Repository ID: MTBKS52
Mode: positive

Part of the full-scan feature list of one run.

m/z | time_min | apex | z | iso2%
572.503 | 17.72 | 3.4e1 | - | -
551.524 | 17.72 | 3.3e1 | - | -
726.692 | 17.72 | 3.0e1 | - | -
532.476 | 17.72 | 2.9e1 | - | -
717.694 | 17.72 | 2.3e1 | - | -
294.936 | 17.72 | 1.9e1 | - | -
674.650 | 17.72 | 5.3e1 | - | -
581.580 | 17.72 | 4.4e1 | - | -
637.640 | 17.72 | 4.4e1 | - | -
684.621 | 17.72 | 3.3e1 | - | -
627.554 | 17.72 | 3.2e1 | - | -
703.669 | 17.72 | 3.2e1 | - | -
1210.708 | 17.72 | 3.0e1 | - | -
909.778 | 17.72 | 2.8e1 | - | -
641.576 | 17.72 | 2.4e1 | - | -
612.647 | 17.72 | 2.3e1 | - | -
744.739 | 17.72 | 2.3e1 | - | -
1279.709 | 17.72 | 1.4e1 | - | -
658.618 | 17.73 | 5.1e1 | - | -
560.513 | 17.73 | 4.7e1 | - | -
668.617 | 17.73 | 4.1e1 | - | -
597.623 | 17.73 | 3.0e1 | - | -
740.692 | 17.73 | 2.3e1 | - | -
1317.709 | 17.73 | 2.2e1 | - | -
1174.682 | 17.73 | 1.8e1 | - | -
548.512 | 17.74 | 4.6e1 | - | -
706.703 | 17.74 | 4.4e1 | - | -
540.543 | 17.74 | 4.3e1 | - | -
645.594 | 17.74 | 3.8e1 | - | -
611.617 | 17.74 | 2.9e1 | - | -
539.538 | 17.74 | 2.8e1 | - | -
625.636 | 17.75 | 3.2e1 | - | -
677.679 | 17.75 | 3.2e1 | - | -
1013.814 | 17.75 | 2.9e1 | - | -
105.957 | 17.75 | 2.7e1 | - | -
712.648 | 17.75 | 2.3e1 | - | -
509.484 | 17.75 | 1.8e1 | - | -
565.535 | 17.76 | 4.6e1 | - | -
656.594 | 17.76 | 4.5e1 | - | -
215.126 | 17.76 | 2.9e1 | - | -
673.635 | 17.76 | 2.6e1 | - | -
602.563 | 17.77 | 5.3e1 | - | -
540.550 | 17.77 | 5.1e1 | - | -
629.562 | 17.77 | 3.9e1 | - | -
716.693 | 17.77 | 3.6e1 | - | -
587.527 | 17.77 | 3.6e1 | - | -
675.663 | 17.77 | 3.1e1 | - | -
512.514 | 17.77 | 2.8e1 | - | -
1314.748 | 17.77 | 2.3e1 | - | -
229.146 | 17.77 | 2.3e1 | - | -
977.759 | 17.77 | 2.2e1 | - | -
545.475 | 17.77 | 1.8e1 | - | -
848.870 | 17.77 | 1.5e1 | - | -
704.674 | 17.78 | 5.5e1 | - | -
536.513 | 17.78 | 4.8e1 | - | -
567.558 | 17.78 | 4.8e1 | - | -
614.560 | 17.78 | 4.2e1 | - | -
589.539 | 17.78 | 4.2e1 | - | -
586.533 | 17.78 | 3.0e1 | - | -
510.491 | 17.78 | 2.8e1 | - | -
547.488 | 17.78 | 2.8e1 | - | -
145.988 | 17.78 | 2.4e1 | - | -
543.456 | 17.78 | 1.6e1 | - | -
562.526 | 17.78 | 5.5e1 | - | -
441.297 | 17.78 | 4.4e1 | - | -
563.518 | 17.78 | 3.5e1 | - | -
684.636 | 17.78 | 3.1e1 | - | -
647.613 | 17.79 | 4.4e1 | - | -
685.622 | 17.79 | 2.2e1 | - | -
523.498 | 17.79 | 1.9e1 | - | -
138.976 | 17.83 | 4.1e1 | - | -
137.967 | 17.83 | 5.4e1 | - | -
224.988 | 17.83 | 3.0e1 | - | -
520.711 | 17.84 | 3.3e1 | - | -
479.706 | 17.84 | 3.0e1 | - | -
124.959 | 17.84 | 2.9e1 | - | -
447.727 | 17.84 | 2.0e1 | - | -
692.566 | 17.84 | 1.9e1 | - | -
110.517 | 17.85 | 2.5e1 | - | -
163.989 | 17.85 | 1.6e1 | - | -
214.891 | 17.86 | 2.1e1 | - | -
513.668 | 17.87 | 2.2e1 | - | -
166.984 | 17.87 | 1.6e1 | - | -
314.818 | 17.88 | 4.9e1 | - | -
414.736 | 17.88 | 1.9e1 | - | -
351.840 | 17.88 | 1.4e1 | - | -
286.891 | 17.89 | 5.3e1 | - | -
312.807 | 17.89 | 4.9e1 | - | -
370.827 | 17.89 | 4.3e1 | - | -
212.881 | 17.89 | 3.3e1 | - | -
397.734 | 17.89 | 3.1e1 | - | -
372.707 | 17.89 | 2.3e1 | - | -
172.957 | 17.89 | 5.5e1 | - | -
131.933 | 17.89 | 5.2e1 | - | -
139.992 | 17.90 | 3.6e1 | - | -
195.994 | 17.90 | 1.7e1 | - | -
129.949 | 17.90 | 1.6e1 | - | -
294.860 | 17.90 | 1.3e1 | - | -
199.980 | 17.91 | 5.1e1 | - | -
358.811 | 17.92 | 5.0e1 | - | -
